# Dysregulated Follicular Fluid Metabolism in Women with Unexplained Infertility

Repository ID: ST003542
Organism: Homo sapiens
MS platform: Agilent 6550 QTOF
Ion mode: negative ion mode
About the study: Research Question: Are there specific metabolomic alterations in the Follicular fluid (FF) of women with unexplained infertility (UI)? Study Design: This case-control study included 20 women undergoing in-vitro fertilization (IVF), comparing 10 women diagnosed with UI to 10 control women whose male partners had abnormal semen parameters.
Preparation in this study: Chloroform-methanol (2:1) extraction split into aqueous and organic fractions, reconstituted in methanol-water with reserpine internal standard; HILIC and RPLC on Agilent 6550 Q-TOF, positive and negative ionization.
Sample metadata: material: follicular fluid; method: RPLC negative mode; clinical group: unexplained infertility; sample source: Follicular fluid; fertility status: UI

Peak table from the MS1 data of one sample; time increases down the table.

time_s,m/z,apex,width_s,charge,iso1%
1290,256.814,4.8e2,10,-,-
1291,165.833,6.8e2,73,-,-
1291,222.842,5.3e2,12,-,-
1291,324.987,4.6e2,11,-,-
1292,177.841,7.2e2,48,-,-
1293,228.984,4.4e2,7,-,-
1293,256.949,4.4e2,26,-,-
1293,258.978,3.4e2,14,-,-
1293,276.925,3.1e2,9,-,-
1294,218.922,6.8e2,15,-,-
1294,258.760,5.2e2,49,-,-
1294,130.922,5.2e2,30,-,-
1294,281.243,5.1e2,44,-,-
1294,194.984,4.9e2,41,-,-
1294,103.916,4.7e2,26,-,-
1294,226.990,3.9e2,12,-,-
1294,261.809,3.4e2,13,-,-
1295,217.845,8.9e2,24,-,-
1295,202.800,6.1e2,27,-,-
1295,218.984,5.7e2,38,-,-
1295,196.939,5.2e2,8,-,-
1295,224.990,5.1e2,20,-,-
1295,263.846,5.1e2,28,-,-
1295,232.981,4.9e2,25,-,-
1295,114.930,3.9e2,19,-,-
1296,180.979,8.6e2,12,-,-
1296,204.985,8.4e2,67,-,-
1296,135.890,6.2e2,25,-,-
1296,296.945,5.2e2,26,-,-
1297,168.944,1.2e3,83,-,-
1297,208.899,8.1e2,21,-,-
1297,178.970,6.0e2,13,-,-
1297,168.985,6.0e2,13,-,-
1297,257.922,3.5e2,16,-,-
1297,322.735,3.3e2,5,-,-
1297,230.898,3.2e2,11,-,-
1298,346.886,1.0e3,13,-,-
1298,265.844,4.9e2,43,-,-
1298,176.910,4.7e2,12,-,-
1299,174.857,6.2e2,9,-,-
1299,212.992,5.0e2,7,-,-
1299,126.900,4.7e2,17,-,-
1299,127.867,4.3e2,11,-,-
1299,236.926,3.7e2,20,-,-
1299,373.005,3.4e2,11,-,-
1299,166.988,3.1e2,5,-,-
1301,198.996,4.5e2,54,-,-
1301,178.854,3.6e2,17,-,-
1301,171.016,3.2e2,11,-,-
1302,159.840,7.8e2,13,-,-
1302,159.857,6.6e2,16,-,-
1302,214.922,5.4e2,33,-,-
1302,229.869,4.4e2,12,-,-
1302,296.992,4.2e2,21,-,-
1302,258.761,3.5e2,5,-,-
1302,202.989,3.4e2,17,-,-
1303,190.887,6.6e2,19,-,-
1303,206.819,5.1e2,13,-,-
1303,132.987,3.8e2,12,-,-
1303,137.020,3.5e2,34,-,-
1303,121.024,3.3e2,4,-,-
1303,173.839,3.3e2,12,-,-
1304,232.919,8.3e2,12,-,-
1304,148.945,4.5e2,9,-,-
1304,240.987,3.9e2,17,-,-
1304,322.736,2.7e2,8,-,-
1305,179.838,6.0e2,51,-,-
1305,214.990,4.9e2,20,-,-
1305,133.884,4.0e2,13,-,-
1305,314.984,3.9e2,16,-,-
1305,248.919,3.8e2,8,-,-
1306,266.797,7.6e2,5,-,-
1306,332.912,6.5e2,113,-,-
1306,270.791,5.3e2,10,-,-
1306,320.737,5.3e2,15,-,-
1306,182.982,4.2e2,11,-,-
1306,236.990,4.0e2,8,-,-
1307,180.854,5.3e2,37,-,-
1307,256.950,5.2e2,25,-,-
1307,278.931,4.5e2,7,-,-
1307,216.919,4.0e2,18,-,-
1307,258.995,3.7e2,14,-,-
1307,260.991,2.8e2,12,-,-
1308,260.781,9.0e2,21,-,-
1308,185.872,7.2e2,33,-,-
1308,192.882,5.5e2,18,-,-
1308,191.812,4.9e2,22,-,-
1308,186.994,4.9e2,42,-,-
1308,142.989,4.6e2,45,-,-
1308,200.948,4.3e2,6,-,-
1308,181.893,4.1e2,26,-,-
1308,284.993,3.6e2,9,-,-
1309,154.923,9.6e2,9,-,-
1309,154.954,8.4e2,4,-,-
1309,296.902,8.1e2,75,-,-
1309,168.943,8.0e2,11,-,-
1309,254.981,6.5e2,82,-,-
1309,280.979,5.5e2,15,-,-
1309,212.891,4.8e2,12,-,-
1309,143.863,4.0e2,6,-,-
